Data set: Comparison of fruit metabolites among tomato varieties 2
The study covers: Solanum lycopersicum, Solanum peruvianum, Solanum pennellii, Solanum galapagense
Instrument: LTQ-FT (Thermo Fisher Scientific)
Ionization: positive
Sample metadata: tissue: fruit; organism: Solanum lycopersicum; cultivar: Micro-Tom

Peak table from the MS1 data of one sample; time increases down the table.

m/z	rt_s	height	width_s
1432.678	1150	1.5e5	8
142.098	1156	7.5e4	12
394.097	1158	3.8e5	8
812.448	1158	3.7e5	8
634.802	1158	3.6e5	8
644.815	1160	1.1e6	8
670.421	1160	1.2e5	6
832.476	1162	6.9e5	10
235.181	1162	2.8e5	14
650.818	1162	1.1e5	8
644.801	1162	9.5e4	12
832.363	1170	6.9e5	9
1270.626	1172	7.5e6	8
1271.128	1172	5.1e6	8
635.811	1172	2.5e6	11
814.465	1172	2.4e6	11
847.418	1172	7.1e5	8
394.097	1172	3.2e5	11
652.411	1172	2.9e5	11
457.158	1172	2.8e5	15
554.784	1172	2.2e5	13
1273.641	1172	1.9e5	8
1271.968	1172	1.4e5	8
142.098	1172	1.2e5	16
295.104	1172	9.3e4	9
644.325	1174	1.8e5	13
235.181	1176	3.1e5	9
567.174	1180	1.5e5	8
580.162	1182	2.2e5	10
367.161	1182	7.1e4	8
609.284	1185	2.9e5	36
727.209	1187	9.5e5	8
534.785	1187	1.3e5	8
533.260	1187	1.2e5	15
473.203	1192	1.7e5	8
525.779	1194	1.0e5	7
594.402	1194	8.3e4	7
235.181	1195	3.3e5	24
599.198	1197	2.7e6	9
599.187	1197	3.8e5	7
523.139	1197	3.6e5	9
1197.396	1197	8.3e4	7
533.776	1200	4.8e5	7
610.398	1200	3.1e5	7
1066.550	1200	9.9e4	7
235.181	1202	3.0e5	17
611.150	1206	1.2e6	9
611.172	1206	5.8e5	9
1221.335	1206	3.9e5	9
611.161	1207	9.4e6	9
1050.562	1207	1.4e5	9
525.781	1209	1.3e5	9
202.090	1209	9.2e4	9
597.184	1211	2.9e5	7
533.261	1212	2.5e5	7
202.090	1212	1.5e5	7
540.766	1212	7.7e4	5
347.170	1214	1.2e5	7
884.848	1221	1.7e5	7
884.598	1221	1.5e5	7
884.347	1221	9.0e4	7
473.203	1225	3.8e5	8
378.036	1227	3.5e5	120
923.622	1227	2.2e5	8
923.872	1227	2.1e5	8
923.371	1227	9.7e4	8
435.129	1231	1.4e5	10
561.771	1234	2.0e5	7
666.387	1234	1.6e5	7
1122.537	1234	1.0e5	7
373.143	1236	2.4e5	5
554.781	1240	1.1e6	7
652.407	1240	9.7e5	7
1108.560	1240	8.4e5	7
563.296	1240	2.1e5	7
457.157	1240	1.3e5	9
451.124	1245	8.5e5	7
535.203	1245	2.8e5	7
451.118	1245	1.3e5	7
435.129	1251	2.4e5	10
380.033	1254	9.8e4	11
561.771	1258	5.5e5	7
666.386	1258	4.5e5	7
1122.537	1258	4.2e5	7
561.761	1258	8.8e4	11
457.156	1258	8.6e4	9
235.181	1262	3.4e5	65
465.104	1262	2.4e5	9
685.200	1262	2.4e5	7
142.098	1262	7.1e4	54
909.619	1264	4.3e5	7
909.370	1264	3.5e5	7
841.356	1264	2.2e5	11
910.120	1264	2.1e5	7
909.120	1264	2.0e5	7
595.167	1265	3.6e6	9
595.156	1265	6.0e5	9
1024.409	1274	1.9e5	8
1024.159	1274	1.4e5	8
625.178	1274	1.2e5	8
